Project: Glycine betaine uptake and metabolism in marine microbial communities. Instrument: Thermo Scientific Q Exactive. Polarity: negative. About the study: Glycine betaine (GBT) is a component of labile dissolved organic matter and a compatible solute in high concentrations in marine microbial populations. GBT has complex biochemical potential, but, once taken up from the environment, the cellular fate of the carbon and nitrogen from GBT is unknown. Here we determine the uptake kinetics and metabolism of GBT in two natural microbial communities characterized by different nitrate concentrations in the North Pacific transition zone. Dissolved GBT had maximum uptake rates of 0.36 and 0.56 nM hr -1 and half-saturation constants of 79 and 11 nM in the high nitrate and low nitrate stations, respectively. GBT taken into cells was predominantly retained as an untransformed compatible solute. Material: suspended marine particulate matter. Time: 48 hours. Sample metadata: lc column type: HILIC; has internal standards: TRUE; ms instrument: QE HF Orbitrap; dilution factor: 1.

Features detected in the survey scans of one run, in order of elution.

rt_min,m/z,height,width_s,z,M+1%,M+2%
2.70,163.062,2.5e5,9,-,-,-
2.70,133.051,2.3e5,10,-,-,-
2.70,147.067,2.3e5,5,-,-,-
2.70,173.082,1.5e5,9,-,-,-
2.70,187.097,1.4e5,7,-,-,-
2.70,115.039,1.4e5,15,-,-,-
2.70,118.926,1.0e5,10,-,-,-
2.72,61.017,4.7e5,6,-,-,-
2.72,60.967,4.1e5,11,-,-,-
2.72,186.078,2.9e5,9,-,-,-
2.72,150.066,2.7e5,6,-,-,-
2.72,138.066,1.8e5,9,-,-,-
2.74,209.045,1.9e5,19,-,-,-
2.75,294.904,3.8e5,14,-,-,-
2.75,228.070,2.6e5,26,-,-,-
2.75,117.018,1.2e5,7,-,-,-
2.77,60.979,2.7e5,22,-,-,-
2.78,164.035,1.6e5,58,-,-,-
2.78,105.935,1.3e5,5,-,-,-
2.80,145.983,9.7e4,6,-,-,-
2.81,61.004,4.0e5,6,-,-,-
2.81,90.970,2.2e5,31,-,-,-
2.85,339.905,5.7e5,132,-,-,-
2.85,60.967,3.0e5,7,-,-,-
2.85,156.942,1.7e5,21,-,-,-
2.86,61.017,3.9e5,11,-,-,-
2.89,61.009,1.6e5,25,-,-,-
2.89,246.930,1.2e5,11,-,-,-
2.89,222.915,1.2e5,11,-,-,-
2.93,121.029,3.2e5,61,-,-,-
2.93,180.958,1.2e5,17,-,-,-
2.93,146.024,8.8e4,6,-,-,-
2.94,60.763,1.4e5,13,-,-,-
2.96,96.959,3.3e5,15,-,-,-
2.96,65.013,2.0e5,7,-,-,-
2.96,123.008,1.4e5,7,-,-,-
2.96,239.140,1.1e5,7,-,-,-
2.97,138.019,1.1e5,9,-,-,-
2.99,185.009,2.2e5,12,-,-,-
2.99,246.930,1.3e5,8,-,-,-
3.02,213.073,1.6e5,15,-,-,-
3.04,186.078,2.8e5,17,-,-,-
3.04,198.078,1.8e5,10,-,-,-
3.05,105.045,4.2e5,12,-,-,-
3.05,122.035,1.5e5,11,-,-,-
3.08,82.040,5.5e5,4,-,-,-
3.08,96.056,1.7e5,14,-,-,-
3.10,61.027,2.8e5,11,-,-,-
3.10,228.065,2.0e5,23,-,-,-
3.11,145.051,5.0e5,14,-,-,-
3.11,120.056,4.8e5,12,-,-,-
3.11,121.051,4.7e5,11,-,-,-
3.11,118.040,4.2e5,5,-,-,-
3.11,131.035,3.9e5,14,-,-,-
3.11,133.051,2.5e5,25,-,-,-
3.11,144.056,2.5e5,9,-,-,-
3.11,175.062,1.5e5,9,-,-,-
3.11,107.024,1.4e5,9,-,-,-
3.13,130.040,4.1e5,12,-,-,-
3.13,147.067,2.0e5,10,-,-,-
3.13,60.979,1.9e5,8,-,-,-
3.13,173.083,1.6e5,17,-,-,-
3.18,72.008,1.3e5,12,-,-,-
3.18,177.078,1.2e5,8,-,-,-
3.18,129.091,1.1e5,26,-,-,-
3.19,61.003,3.5e5,20,-,-,-
3.21,376.967,2.3e5,19,-,-,-
3.22,60.957,3.5e5,77,-,-,-
3.24,61.010,1.9e5,13,-,-,-
3.24,139.937,1.1e5,12,-,-,-
3.26,118.926,1.0e5,13,-,-,-
3.27,378.965,2.1e5,19,-,-,-
3.27,175.062,1.6e5,14,-,-,-
3.29,184.007,1.3e5,31,-,-,-
3.29,87.008,1.2e5,13,-,-,-
3.29,129.055,1.1e5,8,-,-,-
3.30,159.067,2.9e5,8,-,-,-
3.30,440.881,9.8e4,8,-,-,-
3.30,109.941,9.2e4,12,-,-,-
3.32,105.935,1.1e5,20,-,-,-
3.33,60.979,2.2e5,6,-,-,-
3.33,336.328,1.1e5,6,-,-,-
3.33,100.039,9.0e4,32,-,-,-
3.35,61.017,5.0e5,5,-,-,-
3.35,60.968,2.6e5,6,-,-,-
3.37,194.906,4.8e5,5,-,-,-
3.37,60.967,2.9e5,14,-,-,-
3.37,115.039,1.2e5,17,-,-,-
3.38,60.957,2.1e5,8,-,-,-
3.41,146.965,1.6e5,80,-,-,-
3.41,146.024,1.3e5,13,-,-,-
3.41,239.140,1.2e5,26,-,-,-
3.41,102.055,7.6e4,9,-,-,-
3.44,61.027,3.1e5,24,-,-,-
3.46,82.029,3.9e5,8,-,-,-
3.46,125.035,3.4e5,21,-,-,-
3.46,114.019,1.7e5,18,-,-,-
3.46,147.067,1.6e5,6,-,-,-
3.46,107.024,1.4e5,13,-,-,-
3.48,191.035,9.4e4,10,-,-,-
3.49,87.008,9.6e4,8,-,-,-
3.51,64.000,1.6e5,25,-,-,-
3.52,188.939,4.7e5,119,-,-,-
3.52,61.017,4.6e5,9,-,-,-
3.52,60.974,1.6e5,19,-,-,-
3.55,60.957,2.6e5,40,-,-,-
3.55,228.059,2.1e5,31,-,-,-
3.59,60.967,2.6e5,37,-,-,-
3.62,194.906,1.7e5,48,-,-,-
3.63,210.059,2.0e5,8,-,-,-
3.65,115.039,1.1e5,4,-,-,-
3.65,105.935,1.1e5,5,-,-,-
3.65,109.941,9.4e4,10,-,-,-
3.66,96.056,1.4e5,21,-,-,-
3.68,82.040,5.9e5,5,-,-,-
3.68,92.024,4.4e5,9,-,-,-
3.68,136.051,4.3e5,6,-,-,-
3.68,163.062,3.7e5,9,-,-,-
3.68,150.067,3.5e5,19,-,-,-
3.68,148.051,3.5e5,10,-,-,-
3.68,123.055,3.3e5,8,-,-,-
3.68,134.035,3.1e5,8,-,-,-
3.68,111.055,3.0e5,6,-,-,-
3.70,120.056,5.6e5,14,-,-,-
3.70,121.051,5.4e5,8,-,-,-
3.70,130.040,4.9e5,6,-,-,-
3.70,118.040,4.6e5,9,-,-,-
3.70,171.067,4.5e5,8,-,-,-
3.70,157.051,3.2e5,12,-,-,-
3.70,173.083,3.0e5,9,-,-,-
3.70,198.078,2.8e5,6,-,-,-
3.70,122.035,2.5e5,15,-,-,-
3.70,162.067,2.2e5,9,-,-,-
3.70,175.062,2.1e5,8,-,-,-
3.71,118.926,8.5e4,7,-,-,-
3.73,60.979,2.9e5,8,-,-,-
3.74,72.008,1.3e5,20,-,-,-
3.77,239.140,1.1e5,22,-,-,-
3.77,96.008,1.0e5,12,-,-,-
3.81,61.004,4.1e5,7,-,-,-
3.82,228.932,5.4e5,120,-,-,-
3.82,129.091,1.4e5,22,-,-,-
3.84,60.967,2.7e5,13,-,-,-
3.84,336.328,1.2e5,8,-,-,-
3.84,141.000,9.4e4,6,-,-,-
3.85,138.066,1.8e5,8,-,-,-
3.85,114.019,1.1e5,5,-,-,-
3.87,61.010,2.1e5,8,-,-,-
3.87,60.973,1.6e5,12,-,-,-
3.87,198.078,1.2e5,7,-,-,-
3.88,105.935,8.9e4,8,-,-,-
3.92,61.027,3.6e5,30,-,-,-
3.92,184.007,1.2e5,28,-,-,-
3.92,117.018,8.2e4,21,-,-,-
3.93,228.056,1.7e5,17,-,-,-
3.95,110.975,3.6e5,19,-,-,-
3.95,82.953,2.4e5,9,-,-,-
3.95,129.055,8.6e4,11,-,-,-
3.96,162.959,4.8e5,333,-,-,-
3.98,81.045,2.8e5,5,-,-,-
3.98,65.013,2.7e5,14,-,-,-
3.98,95.024,1.3e5,5,-,-,-
3.99,120.056,4.8e5,6,-,-,-
3.99,105.045,3.6e5,6,-,-,-
3.99,130.040,3.3e5,8,-,-,-
3.99,133.051,2.8e5,14,-,-,-
3.99,118.040,2.8e5,7,-,-,-
3.99,159.067,2.7e5,6,-,-,-
3.99,146.072,2.3e5,6,-,-,-
3.99,210.059,1.9e5,14,-,-,-
3.99,186.078,1.8e5,16,-,-,-
3.99,173.083,1.3e5,6,-,-,-
4.03,60.967,3.3e5,4,-,-,-
4.03,105.935,9.8e4,4,-,-,-
4.04,61.027,3.1e5,8,-,-,-
4.06,115.039,1.1e5,8,-,-,-
4.09,228.051,1.9e5,63,-,-,-
4.12,61.004,2.1e5,4,-,-,-
4.12,96.008,9.3e4,8,-,-,-
4.13,227.202,1.4e5,24,-,-,-
4.13,111.019,1.2e5,11,-,-,-
4.13,129.060,9.5e4,6,-,-,-
4.15,186.007,3.5e5,25,-,-,-
4.15,111.055,2.0e5,12,-,-,-
4.17,130.040,2.6e5,9,-,-,-
4.18,105.935,1.3e5,24,-,-,-
4.21,137.035,1.4e5,47,-,-,-
4.23,61.998,2.2e5,12,-,-,-
4.23,118.926,8.3e4,7,-,-,-
4.23,124.051,7.4e4,7,-,-,-
4.24,171.067,1.6e5,12,-,-,-
4.24,87.008,1.4e5,42,-,-,-
4.24,186.078,1.3e5,13,-,-,-
4.26,118.040,2.7e5,4,-,-,-
4.26,138.019,1.1e5,8,-,-,-
4.28,68.013,1.7e5,20,-,-,-
4.28,117.018,8.8e4,4,-,-,-
4.29,99.925,1.4e5,31,-,-,-
4.31,61.027,3.4e5,28,-,-,-
4.32,61.010,2.2e5,23,-,-,-
4.32,60.974,1.8e5,9,-,-,-
4.32,336.328,1.2e5,18,-,-,-
4.34,61.005,2.1e5,26,-,-,-
4.35,60.967,3.2e5,23,-,-,-
4.35,184.007,1.2e5,8,-,-,-
4.35,228.070,9.8e4,12,-,-,-
4.37,60.967,4.4e5,6,-,-,-
4.37,129.091,1.3e5,22,-,-,-
4.37,145.983,9.0e4,8,-,-,-
4.40,154.087,1.2e5,39,-,-,-
4.40,100.039,9.9e4,13,-,-,-
4.45,214.081,2.0e5,109,-,-,-
4.49,120.056,4.7e5,16,-,-,-
4.49,171.067,4.0e5,16,-,-,-
4.49,130.040,3.2e5,18,-,-,-
4.49,162.067,1.5e5,13,-,-,-
4.51,60.967,3.8e5,8,-,-,-
4.51,239.140,1.6e5,7,-,-,-
4.51,129.091,1.3e5,8,-,-,-
4.51,112.998,1.3e5,41,-,-,-
4.54,159.067,2.4e5,19,-,-,-
4.56,145.051,4.4e5,21,-,-,-
4.56,60.957,2.9e5,25,-,-,-
4.56,118.040,2.9e5,16,-,-,-
4.56,61.010,1.6e5,14,-,-,-
4.59,76.969,1.3e5,7,-,-,-
4.60,64.000,1.9e5,36,-,-,-
4.62,131.035,2.6e5,13,-,-,-
4.62,226.054,2.1e5,12,-,-,-
4.62,157.051,1.9e5,9,-,-,-
4.62,193.050,1.9e5,90,-,-,-
4.62,198.078,1.8e5,9,-,-,-
4.62,210.059,1.8e5,45,-,-,-
4.62,227.202,1.3e5,27,-,-,-
4.62,122.035,1.2e5,8,-,-,-
4.62,99.019,1.1e5,11,-,-,-
4.62,215.837,1.1e5,13,-,-,-
4.64,228.044,1.9e5,7,-,-,-
4.64,60.973,1.6e5,8,-,-,-
4.65,256.237,2.6e5,162,-,-,-
4.67,82.040,5.8e5,8,-,-,-
4.67,65.013,4.5e5,8,-,-,-
4.67,163.062,3.3e5,8,-,-,-
4.67,136.051,3.2e5,16,-,-,-
4.67,133.051,2.8e5,8,-,-,-
4.67,81.045,2.6e5,23,-,-,-
4.67,148.051,2.4e5,18,-,-,-
4.67,110.035,2.2e5,6,-,-,-
4.67,175.062,2.0e5,16,-,-,-
4.67,173.083,1.2e5,9,-,-,-
4.70,61.027,3.7e5,33,-,-,-
4.70,60.957,3.1e5,23,-,-,-
4.71,313.910,1.3e5,8,-,-,-
4.71,184.007,1.0e5,13,-,-,-
4.75,61.991,1.8e5,6,-,-,-
4.76,228.044,2.0e5,20,-,-,-
4.76,138.019,1.0e5,15,-,-,-
4.78,115.039,2.1e5,39,-,-,-
4.78,96.008,1.1e5,8,-,-,-
4.81,400.868,1.2e5,9,-,-,-
4.82,120.056,4.9e5,5,-,-,-
4.82,130.040,4.2e5,4,-,-,-
4.82,171.067,3.5e5,8,-,-,-
4.82,118.040,3.1e5,6,-,-,-
4.82,207.945,1.7e5,22,-,-,-
4.82,124.051,1.2e5,8,-,-,-
4.82,239.140,1.2e5,9,-,-,-
4.90,60.957,3.2e5,36,-,-,-
4.90,74.990,1.8e5,15,-,-,-
4.92,336.328,1.2e5,12,-,-,-
4.93,61.009,1.9e5,21,-,-,-
4.96,228.038,1.9e5,26,-,-,-
4.96,166.957,1.8e5,35,-,-,-
4.98,400.869,1.7e5,35,-,-,-
4.98,194.076,1.1e5,7,-,-,-
5.00,114.935,5.3e5,12,-,-,-
5.00,96.008,1.2e5,8,-,-,-
5.01,129.091,2.0e5,22,-,-,-
5.01,76.969,1.6e5,29,-,-,-
5.04,114.935,5.3e5,9,-,-,-
5.06,60.967,2.8e5,17,-,-,-
5.07,61.017,3.0e5,11,-,-,-
5.07,177.078,2.4e5,7,-,-,-
5.09,145.051,6.2e5,4,-,-,-
5.09,92.024,5.1e5,4,-,-,-
5.09,82.029,4.7e5,6,-,-,-
5.09,68.013,4.3e5,9,-,-,-
5.09,123.055,4.2e5,7,-,-,-
5.09,148.051,3.5e5,6,-,-,-
5.09,111.055,3.4e5,8,-,-,-
5.09,120.056,3.3e5,5,-,-,-
5.09,134.035,3.2e5,9,-,-,-
5.09,138.066,2.8e5,7,-,-,-
5.09,118.040,2.8e5,3,-,-,-
5.09,122.035,2.8e5,6,-,-,-
5.09,159.067,2.4e5,11,-,-,-
5.09,112.998,1.6e5,10,-,-,-
5.09,60.763,1.4e5,6,-,-,-
5.11,110.035,4.4e5,7,-,-,-
5.11,81.045,3.4e5,8,-,-,-
5.11,99.019,3.3e5,5,-,-,-
5.11,150.066,3.1e5,11,-,-,-
5.11,95.024,3.1e5,6,-,-,-
5.11,114.019,1.4e5,7,-,-,-
5.12,60.974,1.9e5,26,-,-,-
5.12,89.023,7.9e4,8,-,-,-
5.17,80.916,8.9e4,8,-,-,-
5.17,129.055,8.7e4,12,-,-,-
5.18,61.009,1.6e5,27,-,-,-
5.18,60.974,1.5e5,7,-,-,-
5.20,131.035,5.1e5,8,-,-,-
5.20,120.056,4.5e5,4,-,-,-
5.20,157.051,4.2e5,6,-,-,-
5.20,186.078,2.6e5,5,-,-,-
5.22,210.059,1.8e5,30,-,-,-
5.22,107.024,1.6e5,7,-,-,-
5.26,194.906,1.7e5,12,-,-,-
5.26,99.925,1.2e5,39,-,-,-
5.28,261.097,3.2e5,24,-,-,-
5.28,64.000,1.3e5,7,-,-,-
5.28,105.935,1.1e5,7,-,-,-
5.29,294.904,3.3e5,32,-,-,-
5.32,114.935,6.1e5,62,-,-,-
5.37,112.998,1.7e5,28,-,-,-
5.40,199.037,1.5e5,19,-,-,-
5.40,135.097,1.3e5,6,-,-,-
5.40,96.008,1.3e5,8,-,-,-
5.40,80.916,9.6e4,9,-,-,-
5.41,65.013,4.6e5,5,-,-,-
5.41,129.091,1.4e5,9,-,-,-
5.43,123.055,6.2e5,4,-,-,-
5.43,150.067,5.8e5,6,-,-,-
5.43,136.051,5.7e5,5,-,-,-
5.43,122.035,4.8e5,7,-,-,-
5.43,177.078,4.2e5,3,-,-,-
5.43,162.067,4.0e5,4,-,-,-
5.43,124.051,3.8e5,3,-,-,-
5.43,68.013,3.4e5,5,-,-,-
5.43,111.055,3.3e5,6,-,-,-
5.43,121.040,3.0e5,3,-,-,-
5.43,110.035,2.9e5,8,-,-,-
5.43,138.066,2.5e5,5,-,-,-
5.43,114.019,2.3e5,8,-,-,-
5.43,239.140,1.2e5,37,-,-,-
5.43,111.019,1.2e5,5,-,-,-
5.45,71.013,5.5e5,31,-,-,-
5.45,135.043,1.4e5,18,-,-,-
5.45,235.967,1.2e5,16,-,-,-
5.48,105.935,1.3e5,6,-,-,-
5.49,61.017,4.0e5,16,-,-,-
5.49,180.090,2.2e5,22,-,-,-
5.49,61.998,2.1e5,5,-,-,-
5.51,60.967,2.1e5,6,-,-,-
5.52,60.974,1.7e5,30,-,-,-
5.54,180.094,4.4e5,21,-,-,-
5.57,61.017,4.5e5,9,-,-,-
5.57,178.081,1.9e5,38,-,-,-
5.57,64.000,1.4e5,8,-,-,-
5.57,154.087,1.3e5,16,-,-,-
5.57,213.074,1.3e5,7,-,-,-
5.57,146.024,1.2e5,11,-,-,-
5.58,65.013,3.2e5,6,-,-,-
5.58,60.966,2.7e5,21,-,-,-
5.58,133.051,1.6e5,10,-,-,-
5.58,76.969,1.5e5,19,-,-,-
5.58,184.007,9.9e4,36,-,-,-
5.60,228.034,1.9e5,11,-,-,-
5.60,141.001,8.4e4,7,-,-,-
5.62,227.202,1.4e5,45,-,-,-
5.65,61.027,3.2e5,37,-,-,-
5.66,560.877,8.8e4,15,-,-,-
5.69,131.035,2.4e5,20,-,-,-
5.71,228.036,1.8e5,12,-,-,-
5.72,186.078,2.3e5,15,-,-,-
5.72,240.938,1.6e5,33,-,-,-
5.72,112.985,1.3e5,56,-,-,-
5.72,346.903,9.8e4,6,-,-,-
5.75,122.035,2.0e5,11,-,-,-
5.75,194.906,1.6e5,23,-,-,-
5.77,300.980,2.0e5,4,-,-,-
5.79,171.102,8.9e4,7,-,-,-
5.80,92.024,5.4e5,5,-,-,-
5.80,65.013,3.8e5,11,-,-,-
5.80,134.035,3.8e5,11,-,-,-
5.80,68.013,3.4e5,14,-,-,-
5.80,150.067,2.7e5,31,-,-,-
5.80,159.067,2.1e5,20,-,-,-
5.80,96.976,1.9e5,28,-,-,-
5.80,110.035,1.5e5,22,-,-,-
5.82,172.007,2.1e5,14,-,-,-
5.83,306.910,1.4e5,22,-,-,-
5.85,121.051,3.4e5,12,-,-,-
5.85,157.051,2.6e5,23,-,-,-
5.89,61.004,5.0e5,5,-,-,-
5.89,210.059,1.9e5,17,-,-,-
5.89,212.951,1.4e5,10,-,-,-
5.91,184.007,1.2e5,9,-,-,-
5.92,111.019,2.7e5,22,-,-,-
5.92,186.078,2.0e5,6,-,-,-
5.94,60.967,3.5e5,24,-,-,-
